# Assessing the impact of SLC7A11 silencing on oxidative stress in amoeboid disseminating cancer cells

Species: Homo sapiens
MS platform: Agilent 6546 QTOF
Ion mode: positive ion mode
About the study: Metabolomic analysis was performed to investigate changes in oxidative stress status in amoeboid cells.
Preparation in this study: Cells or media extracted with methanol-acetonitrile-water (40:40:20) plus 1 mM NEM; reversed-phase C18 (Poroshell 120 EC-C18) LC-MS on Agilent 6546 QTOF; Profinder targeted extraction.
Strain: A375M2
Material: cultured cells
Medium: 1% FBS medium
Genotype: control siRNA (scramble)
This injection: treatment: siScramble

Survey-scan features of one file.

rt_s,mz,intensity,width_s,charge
682,200.928,5.9e3,15,-
682,1066.608,4.9e3,8,-
682,295.149,4.8e3,15,-
683,352.124,1.3e4,5,-
683,130.064,1.0e4,4,-
683,158.082,7.0e3,4,-
684,132.080,1.1e4,6,-
684,146.059,9.6e3,5,-
684,118.064,8.8e3,4,-
684,144.080,8.3e3,4,-
684,115.053,6.5e3,4,-
684,143.072,5.4e3,4,-
685,440.858,6.7e3,37,-
685,211.026,6.3e3,5,-
685,200.899,4.6e3,7,-
686,566.842,2.0e4,13,-
686,242.915,1.5e4,13,-
686,450.807,1.2e4,18,-
686,304.884,1.1e4,20,-
686,386.989,8.0e3,5,-
686,102.942,7.5e3,35,-
686,648.752,7.3e3,21,-
686,394.850,6.8e3,28,-
686,218.909,6.3e3,17,-
686,217.043,6.2e3,4,-
686,670.734,5.7e3,8,-
686,224.905,5.2e3,9,-
686,676.748,5.1e3,9,-
687,180.929,2.0e4,136,1
687,434.842,2.0e4,29,-
687,374.902,1.5e4,19,1
687,140.949,1.2e4,132,-
687,326.867,8.4e3,14,-
687,282.891,7.6e3,38,-
687,654.766,6.5e3,30,-
687,396.884,6.0e3,15,-
687,229.139,5.7e3,9,-
687,302.890,5.4e3,26,-
687,642.736,4.9e3,8,-
687,100.963,4.6e3,5,-
688,198.939,2.1e4,138,1
688,456.824,1.3e4,17,-
688,258.880,1.2e4,13,-
688,264.897,9.8e3,8,-
688,626.768,8.4e3,53,-
688,352.933,7.4e3,14,-
688,418.876,6.8e3,66,-
688,410.816,6.6e3,13,-
688,478.806,5.4e3,12,-
688,742.803,4.7e3,7,-
689,372.869,1.1e4,16,-
689,604.789,8.4e3,19,-
689,376.892,7.8e3,12,-
689,632.785,7.4e3,45,-
689,396.897,5.6e3,14,-
689,215.919,4.7e3,11,-
689,552.854,4.7e3,7,-
690,109.942,6.8e3,24,-
690,249.155,6.2e3,33,-
690,780.746,5.5e3,13,-
690,802.728,4.9e3,12,-
691,574.029,1.8e4,6,-
691,749.990,1.0e4,5,-
691,596.011,8.7e3,4,-
691,580.044,7.5e3,5,-
691,418.877,7.3e3,11,-
691,771.971,6.6e3,5,-
691,293.134,6.5e3,10,-
691,318.109,6.2e3,4,-
691,558.054,6.1e3,4,-
691,252.864,5.6e3,22,-
691,536.083,5.3e3,4,-
691,204.038,5.1e3,10,-
691,793.953,4.8e3,4,-
692,169.096,1.7e4,5,-
692,110.008,5.6e3,22,-
692,269.134,5.0e3,5,-
693,445.361,1.9e4,5,-
693,295.069,7.4e3,5,-
695,240.148,2.1e4,5,-
695,130.064,2.0e4,6,-
695,132.080,1.9e4,5,-
695,103.053,1.6e4,5,-
695,146.059,1.5e4,5,-
695,158.082,1.4e4,4,-
695,117.056,1.1e4,5,-
695,144.079,1.0e4,4,-
695,143.071,7.9e3,4,-
697,337.124,8.9e3,4,-
699,103.955,5.0e3,5,-
701,180.063,9.4e3,5,-
702,275.104,9.7e3,5,-
704,986.316,8.6e3,10,-
704,986.397,7.6e3,7,-
704,1071.525,6.1e3,10,-
705,921.999,9.8e3,25,-
705,988.396,7.7e3,5,-
705,990.719,6.7e3,6,-
706,345.186,1.2e4,12,-
706,1186.481,5.6e3,7,-
707,200.141,2.1e4,4,-
708,339.204,1.7e4,5,-
708,1073.107,5.3e3,7,-
712,239.087,1.4e4,5,-
713,134.070,1.5e4,6,-
715,1200.703,8.5e3,5,-
715,1054.435,7.7e3,16,-
715,456.823,5.7e3,14,-
716,1200.279,2.1e4,6,-
716,1121.790,2.1e4,7,1
716,1121.722,1.9e4,6,1
716,1200.341,1.9e4,6,-
716,1120.256,1.8e4,5,-
716,1120.325,1.7e4,8,-
716,1051.612,1.7e4,8,-
716,1120.591,1.6e4,6,1
716,1120.459,1.5e4,6,1
716,1120.525,1.5e4,8,1
716,1050.492,1.5e4,7,-
716,1050.367,1.5e4,7,-
716,1201.702,1.4e4,6,2
716,1203.279,1.4e4,7,-
716,1121.986,1.4e4,6,1
716,1121.659,1.4e4,8,-
716,1122.052,1.4e4,7,1
716,1200.059,1.2e4,6,2
716,1050.617,1.2e4,6,-
716,1050.545,1.2e4,8,1
716,1123.187,1.1e4,7,-
716,1292.461,1.1e4,8,-
716,1199.991,1.1e4,4,2
716,1124.517,1.1e4,8,-
716,1053.114,1.0e4,5,-
716,988.640,9.8e3,8,-
716,989.931,9.8e3,6,-
716,1053.368,9.8e3,6,-
716,1124.722,9.7e3,7,-
716,1124.588,9.6e3,6,-
716,1201.556,9.5e3,6,-
716,1051.995,9.3e3,8,-
716,1053.177,9.3e3,8,-
716,1052.804,8.9e3,4,-
716,1204.839,8.8e3,6,-
716,988.516,8.6e3,5,-
716,1050.675,8.1e3,8,-
716,1200.440,7.8e3,6,-
716,991.406,7.8e3,6,-
716,1054.490,7.7e3,6,-
716,1214.480,7.7e3,7,-
716,1204.695,7.6e3,8,-
716,990.172,7.6e3,5,-
716,989.871,7.6e3,8,-
716,1133.254,7.1e3,11,3
716,1202.267,7.1e3,7,-
716,1400.064,7.0e3,5,-
716,1125.985,7.0e3,6,-
717,1120.190,1.9e4,5,-
717,1200.415,1.7e4,5,-
717,1121.859,1.6e4,7,-
717,1200.487,1.6e4,6,-
717,1201.916,1.6e4,6,1
717,1051.865,1.5e4,7,1
717,1201.988,1.5e4,7,-
717,1294.448,1.4e4,6,-
717,1050.561,1.4e4,8,1
717,1203.202,1.4e4,5,-
717,1201.774,1.4e4,7,-
717,1050.304,1.4e4,6,-
717,1294.295,1.3e4,6,-
717,1201.840,1.3e4,7,-
717,1123.253,1.2e4,9,-
717,1051.738,1.2e4,7,1
717,1203.559,1.2e4,7,-
717,1294.136,1.1e4,4,-
717,1203.340,1.1e4,4,-
717,1200.132,1.1e4,6,-
717,1201.629,1.1e4,6,-
717,1050.427,1.1e4,7,-
717,1120.652,1.1e4,6,-
717,1053.055,1.1e4,7,-
717,1292.293,1.1e4,5,-
717,1051.922,1.1e4,6,1
717,1123.388,1.0e4,6,-
717,1203.629,1.0e4,6,1
717,1203.417,1.0e4,7,-
717,1204.983,1.0e4,6,-
717,1203.263,9.8e3,6,-
717,991.287,9.7e3,5,-
717,1051.482,9.4e3,5,3
717,1294.369,9.3e3,7,-
717,990.048,9.2e3,7,-
717,1294.220,9.2e3,11,-
717,1054.612,9.0e3,7,1
717,1123.270,9.0e3,6,-
717,1052.055,8.9e3,8,-
717,1053.291,8.9e3,7,1
717,1122.125,8.9e3,6,-
717,1124.861,8.9e3,5,-
717,1050.248,8.7e3,9,-
717,1123.524,8.7e3,9,-
717,1292.614,8.4e3,6,-
717,1122.189,8.1e3,7,-
717,1120.061,8.0e3,5,3
717,1294.068,7.7e3,7,-
717,1133.650,7.0e3,8,-
717,1203.842,7.0e3,8,-
717,1064.175,7.0e3,5,-
717,1205.126,6.6e3,5,-
717,1128.589,6.1e3,9,-
717,1053.492,6.0e3,7,-
717,1209.115,5.7e3,6,-
718,1121.922,1.5e4,7,1
718,1123.123,1.3e4,7,-
718,1203.491,1.1e4,6,-
718,988.704,1.0e4,8,-
718,1123.450,9.7e3,10,-
718,1051.677,9.2e3,5,-
718,1203.434,8.9e3,7,-
718,1292.515,8.5e3,9,-
718,988.754,8.2e3,6,-
718,1050.444,7.9e3,9,-
718,1124.914,7.7e3,9,-
718,1066.617,7.6e3,13,-
718,1214.411,7.4e3,5,-
718,1126.052,7.1e3,4,-
718,1122.270,6.6e3,7,-
719,190.084,1.3e4,4,-
719,1054.676,9.7e3,7,1
719,1122.066,9.3e3,7,-
719,1122.652,9.1e3,6,3
719,988.582,8.2e3,9,-
719,1128.720,7.5e3,7,-
720,1206.122,6.3e3,7,-
722,279.117,1.1e4,11,-
722,196.915,6.8e3,10,-
722,566.840,6.1e3,22,-
722,396.895,5.2e3,7,-
723,195.111,9.7e3,4,-
723,443.186,6.5e3,7,-
724,103.053,1.3e4,4,-
725,372.149,2.4e4,5,-
725,335.095,1.1e4,6,-
727,588.820,5.8e3,11,-
729,881.588,5.3e3,6,-
732,935.004,6.8e3,8,-
733,331.206,2.0e4,12,-
733,934.923,1.1e4,7,-
733,1012.494,9.1e3,7,-
733,1214.990,6.9e3,9,-
733,810.329,6.8e3,8,-
733,925.139,6.5e3,12,-
733,1104.807,6.0e3,4,-
734,934.911,1.2e4,11,-
734,934.990,8.7e3,11,-
734,810.393,8.1e3,13,-
734,1104.541,8.0e3,4,-
735,328.329,2.0e4,5,-
735,868.063,1.2e4,12,-
735,868.206,1.1e4,11,-
735,936.451,1.0e4,9,-
735,1014.401,8.4e3,13,-
735,1012.403,8.0e3,12,3
735,935.223,8.0e3,5,-
735,938.217,7.3e3,9,-
735,925.066,7.1e3,9,-
735,1215.080,6.9e3,6,-
735,1032.563,6.6e3,6,-
735,1016.147,6.6e3,8,-
735,949.987,5.9e3,12,-
735,1349.991,5.7e3,7,-
736,1012.644,1.1e4,13,-
736,869.635,1.0e4,6,-
736,868.136,9.9e3,8,-
736,935.144,9.8e3,14,-
736,934.762,9.7e3,17,-
736,810.257,9.4e3,6,-
736,936.526,9.3e3,11,-
736,936.374,9.2e3,11,-
736,934.831,9.0e3,15,-
736,869.565,8.9e3,10,-
736,1104.620,8.9e3,15,-
736,936.297,8.4e3,7,-
736,1014.318,8.2e3,10,-
736,869.850,7.3e3,10,-
736,867.919,7.2e3,9,2
736,939.837,7.2e3,9,-
736,1104.713,7.2e3,13,-
736,1014.240,6.9e3,7,-
737,982.404,1.4e4,7,-
737,934.843,1.1e4,16,-
737,934.678,1.1e4,15,-
737,922.000,1.0e4,48,-
737,906.990,9.7e3,7,-
737,1012.481,9.5e3,9,-
737,1012.659,8.9e3,12,-
737,936.683,8.5e3,11,-
737,869.707,7.8e3,8,-
737,810.195,7.7e3,6,-
737,810.265,7.2e3,8,-
737,1178.785,6.9e3,4,-
737,928.603,6.6e3,13,-
737,1015.978,6.4e3,8,3
737,1004.060,6.4e3,7,-
737,869.779,6.3e3,8,-
737,1071.888,6.3e3,6,-
738,916.605,1.5e4,7,-
738,1082.896,1.2e4,11,-
738,1071.441,1.1e4,4,-
738,982.147,1.1e4,7,3
738,984.147,1.0e4,6,-
738,982.231,1.0e4,9,-
738,936.601,9.9e3,12,-
738,1083.269,9.6e3,6,-
738,981.980,9.5e3,6,3
738,1071.526,9.5e3,7,-
738,1083.173,9.3e3,8,-
738,851.204,8.9e3,7,-
738,907.065,8.8e3,5,-
738,867.987,8.5e3,13,-
738,906.602,8.3e3,7,-
738,908.678,8.0e3,7,-
738,1016.236,7.8e3,11,-
738,918.453,7.8e3,6,-
738,994.396,7.7e3,8,-
738,908.526,7.4e3,6,-
738,1071.795,7.4e3,6,-
738,1012.907,7.0e3,10,-
738,934.521,7.0e3,11,-
738,916.834,6.7e3,10,-
738,994.320,6.5e3,5,3
738,871.206,6.3e3,10,-
739,992.740,2.0e4,10,-
739,1082.985,1.4e4,8,-
739,906.910,1.4e4,7,-
739,916.300,1.2e4,6,-
739,918.143,1.2e4,6,-
739,994.488,1.2e4,7,-
739,906.756,1.2e4,6,-
739,906.673,1.1e4,8,-
739,1082.804,1.1e4,10,-
739,982.578,1.0e4,9,-
739,1083.079,1.0e4,9,-
739,917.986,1.0e4,7,-
739,916.220,1.0e4,8,-
739,993.000,9.4e3,7,-
739,982.330,8.9e3,6,-
739,851.066,8.7e3,8,-
739,1084.983,8.6e3,9,-
739,1084.715,8.5e3,5,-
739,852.704,8.1e3,17,-
739,918.066,8.1e3,7,-
739,934.604,8.0e3,8,-
739,850.924,8.0e3,5,-
739,944.446,7.9e3,5,-
739,1014.576,7.9e3,8,-
739,852.635,7.7e3,6,-
739,850.846,7.6e3,6,-
739,996.154,7.5e3,6,-
739,1082.617,7.5e3,6,-
739,1082.527,7.2e3,6,-
739,929.906,7.0e3,5,-
739,1016.567,6.9e3,11,-
739,1214.885,6.9e3,11,-
739,1019.812,5.8e3,11,-
739,946.064,5.5e3,8,-
740,916.531,2.1e4,8,-
740,916.374,1.7e4,5,-
740,992.656,1.6e4,9,-
740,992.571,1.6e4,9,3
740,918.295,1.2e4,6,-
740,852.780,1.1e4,7,-
740,916.681,1.1e4,8,-
740,992.488,1.1e4,9,3
740,851.137,1.1e4,7,-
740,1082.714,1.0e4,6,-
740,1190.884,9.0e3,8,-
740,1191.084,8.8e3,6,-
740,1007.398,8.6e3,7,-
740,1191.184,8.5e3,6,-
740,1191.284,8.5e3,5,-
740,1190.980,7.7e3,8,-
740,994.412,7.6e3,5,3
740,416.137,7.2e3,4,-
740,1007.488,7.1e3,11,-
740,1083.099,7.0e3,8,-
740,919.834,6.9e3,6,-
740,944.456,6.8e3,6,-
740,920.062,6.8e3,7,-
740,1001.813,6.7e3,6,-
740,868.351,6.5e3,10,-
740,1084.812,6.0e3,6,-
740,1214.686,5.8e3,9,-
741,916.452,1.6e4,9,-
741,916.761,1.1e4,8,-
741,992.917,1.0e4,6,-
741,994.567,9.3e3,6,-
741,916.385,9.0e3,12,-
741,850.991,8.8e3,9,-
741,1071.629,8.7e3,6,-
741,1012.323,8.0e3,10,-
